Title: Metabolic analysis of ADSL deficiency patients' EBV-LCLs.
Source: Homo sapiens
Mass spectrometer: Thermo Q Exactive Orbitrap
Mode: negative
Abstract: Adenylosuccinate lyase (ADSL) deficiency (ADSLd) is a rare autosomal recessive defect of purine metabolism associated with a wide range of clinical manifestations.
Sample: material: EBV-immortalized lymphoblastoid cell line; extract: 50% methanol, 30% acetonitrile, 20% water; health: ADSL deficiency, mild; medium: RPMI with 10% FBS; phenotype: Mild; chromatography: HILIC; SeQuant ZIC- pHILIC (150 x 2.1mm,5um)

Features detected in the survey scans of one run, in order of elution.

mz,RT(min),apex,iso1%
94.993,15.88,4.3e5,-
80.917,15.88,2.6e5,-
105.936,15.90,5.0e5,-
238.892,15.90,1.3e5,-
219.209,15.90,5.0e4,-
125.900,15.92,1.2e5,-
239.140,15.94,3.7e5,-
219.164,15.94,8.4e4,-
73.030,15.96,3.4e5,-
128.035,15.98,2.5e5,-
96.977,16.01,2.5e5,-
125.900,16.07,1.2e5,-
109.041,16.07,5.2e4,-
94.993,16.11,4.8e5,-
123.946,16.13,1.6e5,-
118.918,16.13,5.7e4,-
101.024,16.24,3.7e5,-
219.187,16.28,1.0e5,-
105.936,16.30,5.1e5,-
80.965,16.30,2.3e5,-
318.858,16.30,2.3e5,-
142.051,16.30,2.1e5,-
76.970,16.30,1.9e5,-
101.024,16.35,3.5e5,-
125.900,16.35,1.3e5,-
114.056,16.37,3.6e5,-
78.959,16.37,1.9e5,-
94.993,16.41,4.8e5,-
105.936,16.43,5.1e5,-
80.965,16.45,2.4e5,-
125.900,16.45,1.3e5,-
117.929,16.50,5.1e5,7
94.993,16.50,5.1e5,-
143.916,16.50,3.0e5,-
123.946,16.50,2.2e5,-
114.934,16.50,2.1e5,-
134.895,16.50,1.4e5,-
118.927,16.50,1.2e5,-
196.910,16.50,6.3e4,-
101.024,16.56,3.5e5,-
91.040,16.62,2.6e5,-
98.025,16.64,3.6e5,5
142.051,16.64,1.9e5,-
137.036,16.64,7.7e4,-
219.186,16.64,7.5e4,-
73.030,16.67,3.8e5,-
80.917,16.73,3.3e5,-
125.900,16.73,1.1e5,-
105.936,16.75,4.7e5,-
219.208,16.75,5.1e4,-
94.993,16.77,5.7e5,-
116.935,16.77,5.0e4,-
78.959,16.81,1.8e5,-
123.946,16.81,1.0e5,-
138.020,16.84,7.2e5,-
219.186,16.84,9.3e4,-
76.970,16.90,2.0e5,-
125.900,16.92,1.4e5,-
105.936,16.94,4.9e5,-
219.164,16.94,8.4e4,-
146.966,16.96,3.7e5,-
172.970,17.05,7.3e4,-
219.167,17.09,6.9e4,-
116.935,17.09,5.5e4,-
146.966,17.13,3.6e5,-
88.040,17.15,1.5e5,-
80.917,17.18,3.0e5,-
125.900,17.22,1.2e5,-
219.186,17.22,9.1e4,-
83.036,17.22,9.0e4,-
73.030,17.24,3.8e5,-
98.025,17.24,3.6e5,-
115.004,17.24,5.4e4,-
105.936,17.26,5.4e5,-
87.009,17.26,2.8e5,-
91.040,17.26,2.7e5,-
142.051,17.26,2.3e5,-
94.993,17.28,6.5e5,-
129.056,17.28,3.4e5,-
74.994,17.28,1.7e5,-
125.900,17.32,1.3e5,-
178.815,17.32,5.1e4,-
156.943,17.37,5.0e5,-
100.988,17.37,5.7e4,-
118.009,17.39,5.1e4,-
105.936,17.41,4.7e5,-
114.938,17.41,6.8e4,-
123.946,17.43,1.9e5,-
134.895,17.43,6.3e4,-
94.993,17.47,7.1e5,-
134.961,17.47,2.1e5,-
115.004,17.51,6.3e4,-
94.993,17.54,7.2e5,-
146.966,17.54,3.5e5,-
80.917,17.58,2.6e5,-
125.900,17.58,1.4e5,-
94.964,17.60,6.1e4,-
105.936,17.62,4.6e5,-
288.887,17.62,7.5e4,-
101.024,17.66,3.5e5,-
320.875,17.68,5.4e4,-
76.970,17.70,1.7e5,-
120.972,17.70,1.6e5,-
500.815,17.70,7.0e4,-
115.040,17.73,4.1e5,-
160.949,17.73,7.4e4,-
376.866,17.73,7.3e4,-
125.900,17.75,1.2e5,-
114.938,17.75,5.4e4,-
101.024,17.79,3.9e5,-
523.820,17.79,5.3e4,-
101.981,17.81,9.3e4,-
548.818,17.81,5.2e4,-
140.966,17.83,1.6e5,-
200.933,17.83,6.6e4,-
100.994,17.83,6.4e4,-
219.167,17.83,6.4e4,-
125.900,17.85,1.2e5,-
172.142,17.85,9.3e4,-
556.806,17.85,6.5e4,-
609.789,17.85,6.4e4,-
118.952,17.87,2.0e5,-
134.986,17.87,1.1e5,-
130.964,17.87,7.6e4,-
206.047,17.87,6.9e4,-
264.161,17.87,6.6e4,-
99.009,17.87,6.0e4,-
112.052,17.87,5.9e4,-
158.944,17.89,4.0e5,-
194.869,17.89,7.3e4,-
686.278,17.89,6.4e4,-
250.037,17.89,5.9e4,-
105.936,17.92,6.0e5,-
180.958,17.92,2.2e5,-
200.957,17.92,2.1e5,-
409.868,17.92,7.2e4,-
115.004,17.92,6.4e4,-
222.915,17.94,6.5e5,-
73.030,17.94,3.9e5,-
107.934,17.94,2.9e5,-
180.952,17.94,1.2e5,-
146.025,17.94,1.2e5,-
152.072,17.94,8.3e4,-
330.881,17.96,1.4e5,-
224.916,17.98,5.3e5,-
100.002,17.98,1.2e5,-
123.971,18.00,2.4e5,-
134.973,18.00,1.5e5,-
142.982,18.00,1.5e5,-
165.973,18.02,3.1e5,-
124.972,18.02,2.3e5,-
334.923,18.02,1.9e5,-
100.981,18.02,1.7e5,-
266.929,18.02,1.7e5,-
100.972,18.02,6.8e4,-
352.894,18.02,6.3e4,-
187.955,18.04,7.2e5,-
277.925,18.04,6.9e5,-
228.957,18.04,6.4e5,-
293.920,18.04,6.2e5,-
343.897,18.04,5.1e5,-
359.892,18.04,4.9e5,-
328.880,18.04,4.8e5,-
270.943,18.04,4.6e5,-
468.856,18.04,4.6e5,-
190.944,18.04,4.4e5,-
227.948,18.04,4.2e5,-
147.963,18.04,4.1e5,-
526.843,18.04,3.0e5,-
344.877,18.04,2.8e5,-
311.892,18.04,2.2e5,-
420.878,18.04,2.2e5,-
237.932,18.04,2.0e5,-
228.968,18.04,1.9e5,-
199.955,18.04,1.6e5,-
465.856,18.04,1.6e5,-
211.953,18.04,1.5e5,-
188.913,18.04,1.5e5,-
372.893,18.04,8.3e4,-
480.852,18.04,7.1e4,-
81.991,18.04,6.0e4,-
332.901,18.04,5.8e4,-
91.988,18.04,5.1e4,-
402.884,18.06,6.5e5,-
652.790,18.06,6.4e5,-
145.983,18.06,5.3e5,-
262.907,18.06,4.5e5,-
182.989,18.06,4.4e5,-
685.775,18.06,4.3e5,-
364.874,18.06,3.8e5,-
310.935,18.06,3.6e5,-
394.851,18.06,3.5e5,-
771.744,18.06,3.5e5,-
230.947,18.06,3.4e5,-
399.884,18.06,3.3e5,-
303.910,18.06,3.3e5,-
376.907,18.06,2.7e5,-
128.981,18.06,2.5e5,-
621.815,18.06,2.4e5,-
434.844,18.06,2.4e5,-
758.753,18.06,2.2e5,-
436.845,18.06,2.1e5,-
574.820,18.06,2.1e5,-
482.871,18.06,2.0e5,-
325.904,18.06,1.9e5,-
381.880,18.06,1.7e5,-
180.926,18.06,1.6e5,-
176.976,18.06,1.6e5,-
191.950,18.06,1.6e5,-
449.862,18.06,1.5e5,-
188.965,18.06,1.4e5,-
613.299,18.06,8.8e4,-
504.861,18.06,7.3e4,-
420.864,18.06,6.7e4,-
396.861,18.06,5.7e4,-
568.833,18.08,6.1e5,-
431.868,18.08,5.7e5,-
665.779,18.08,5.5e5,-
632.793,18.08,4.9e5,-
295.405,18.08,4.8e5,-
291.896,18.08,3.8e5,-
124.983,18.08,2.4e5,-
696.781,18.08,2.3e5,-
652.816,18.08,2.2e5,-
417.857,18.08,2.1e5,-
802.743,18.08,1.9e5,-
180.971,18.08,8.3e4,-
183.984,18.08,8.1e4,-
136.981,18.08,6.7e4,-
323.905,18.08,5.5e4,-
204.971,18.10,5.9e5,-
453.851,18.10,5.8e5,-
162.953,18.10,5.8e5,-
253.927,18.10,4.4e5,-
738.757,18.10,3.3e5,-
579.810,18.10,3.2e5,-
397.861,18.10,3.0e5,-
537.833,18.10,2.8e5,-
334.876,18.10,2.5e5,-
643.798,18.10,2.4e5,-
416.900,18.10,2.4e5,-
82.974,18.10,2.3e5,-
515.851,18.10,2.1e5,-
290.933,18.10,1.9e5,-
844.728,18.10,1.7e5,-
169.968,18.10,1.5e5,-
674.799,18.10,8.5e4,-
630.834,18.10,8.1e4,-
163.017,18.10,7.2e4,-
100.989,18.13,4.2e5,-
473.860,18.13,4.2e5,-
270.929,18.13,3.2e5,-
162.969,18.13,2.6e5,-
495.842,18.13,2.4e5,-
99.006,18.13,2.1e5,-
548.829,18.13,2.1e5,-
610.824,18.13,2.0e5,-
82.974,18.13,1.7e5,-
524.869,18.13,1.7e5,-
115.001,18.13,1.5e5,-
564.793,18.13,6.9e4,-
271.938,18.13,6.7e4,-
306.922,18.13,5.3e4,-
162.966,18.15,4.9e5,-
168.962,18.15,3.7e5,-
188.930,18.15,2.9e5,-
654.789,18.15,2.7e5,-
264.908,18.15,2.7e5,-
274.926,18.15,2.0e5,-
376.868,18.15,1.8e5,-
85.986,18.15,1.6e5,-
162.972,18.15,1.2e5,-
450.842,18.15,8.1e4,-
693.764,18.15,7.7e4,-
162.903,18.15,7.4e4,-
640.782,18.15,7.4e4,-
82.972,18.15,6.9e4,-
100.990,18.17,2.9e5,-
606.788,18.17,2.3e5,-
620.784,18.17,2.3e5,-
567.801,18.17,2.3e5,-
673.766,18.17,2.2e5,-
461.838,18.17,2.2e5,-
164.978,18.17,1.8e5,-
524.805,18.17,1.8e5,-
356.375,18.17,1.3e5,-
246.898,18.17,6.8e4,-
96.985,18.17,5.6e4,-
840.701,18.19,3.7e5,-
734.736,18.19,3.5e5,-
91.040,18.19,3.5e5,-
370.873,18.19,2.0e5,-
196.936,18.19,2.0e5,-
246.930,18.19,1.7e5,-
418.857,18.19,1.2e5,-
394.861,18.21,5.1e5,-
73.029,18.21,4.3e5,-
456.860,18.21,3.0e5,-
302.891,18.21,2.3e5,-
383.856,18.21,2.2e5,-
478.842,18.21,1.8e5,-
439.856,18.21,1.7e5,-
584.807,18.21,1.6e5,-
668.764,18.21,1.6e5,-
856.674,18.21,1.5e5,-
100.997,18.21,1.2e5,-
750.709,18.21,1.2e5,-
309.893,18.21,1.1e5,-
100.958,18.21,7.4e4,-
206.047,18.21,6.8e4,-
372.878,18.23,6.2e5,-
328.888,18.23,4.8e5,-
284.899,18.23,4.3e5,-
363.860,18.23,3.3e5,-
644.746,18.23,3.1e5,-
180.952,18.23,1.3e5,-
293.899,18.23,8.7e4,-
286.916,18.23,7.0e4,-
222.924,18.25,6.9e5,-
538.781,18.25,5.0e5,-
472.809,18.25,4.3e5,-
272.901,18.25,2.5e5,-
578.773,18.25,2.0e5,-
424.829,18.25,1.7e5,-
312.894,18.25,1.6e5,-
766.684,18.25,1.2e5,-
280.882,18.25,1.1e5,-
378.866,18.25,9.2e4,-
350.895,18.25,8.1e4,-
218.926,18.25,8.0e4,-
516.799,18.27,3.8e5,-
410.835,18.27,2.6e5,-
206.929,18.27,2.5e5,-
371.847,18.27,1.3e5,-
474.807,18.27,1.1e5,-
494.817,18.27,1.1e5,-
269.901,18.27,1.1e5,-
344.853,18.27,1.1e5,-
594.748,18.27,1.0e5,-
187.934,18.27,7.7e4,-
282.903,18.27,6.3e4,-
266.914,18.29,4.7e5,-
244.932,18.29,4.0e5,-
554.755,18.29,2.3e5,-
532.773,18.29,2.3e5,-
472.835,18.29,2.0e5,-
368.842,18.29,1.9e5,-
125.900,18.29,1.6e5,-
278.882,18.29,1.3e5,-
290.894,18.29,1.2e5,-
660.719,18.29,1.0e5,-
203.929,18.29,6.3e4,-
448.790,18.32,6.6e5,-
388.853,18.32,4.1e5,-
344.863,18.32,2.0e5,-
166.936,18.32,2.0e5,-
184.947,18.32,1.6e5,-
100.990,18.32,1.6e5,-
366.870,18.32,1.6e5,-
174.918,18.32,1.6e5,-
488.782,18.32,1.6e5,-
240.890,18.32,1.4e5,-
450.789,18.32,1.1e5,-
158.950,18.32,9.5e4,-
198.963,18.32,8.5e4,-
224.922,18.32,6.9e4,-
285.875,18.32,6.8e4,-
197.082,18.32,6.5e4,-
220.944,18.32,5.8e4,-
328.867,18.32,5.1e4,-
382.818,18.34,7.1e5,-
404.826,18.34,5.1e5,-
238.889,18.34,3.4e5,-
426.809,18.34,2.8e5,-
306.868,18.34,2.1e5,-
384.816,18.34,1.9e5,-
488.809,18.34,1.5e5,-
548.747,18.34,1.4e5,-
570.728,18.34,1.3e5,-
288.875,18.34,1.2e5,-
406.825,18.34,1.0e5,-
112.962,18.34,9.0e4,-
504.757,18.34,7.7e4,-
428.806,18.34,6.2e4,-
116.935,18.34,5.9e4,-
566.719,18.34,5.7e4,-
464.764,18.36,3.8e5,-
161.953,18.36,3.3e5,-
196.906,18.36,1.9e5,-
504.783,18.36,1.7e5,-
134.970,18.36,1.7e5,-
116.955,18.36,1.5e5,-
116.963,18.36,1.3e5,-
284.886,18.36,1.1e5,-
520.730,18.36,8.9e4,-
360.827,18.36,7.6e4,-
320.835,18.36,6.4e4,-
510.791,18.36,5.9e4,-
117.955,18.36,5.8e4,-
196.932,18.36,5.1e4,-
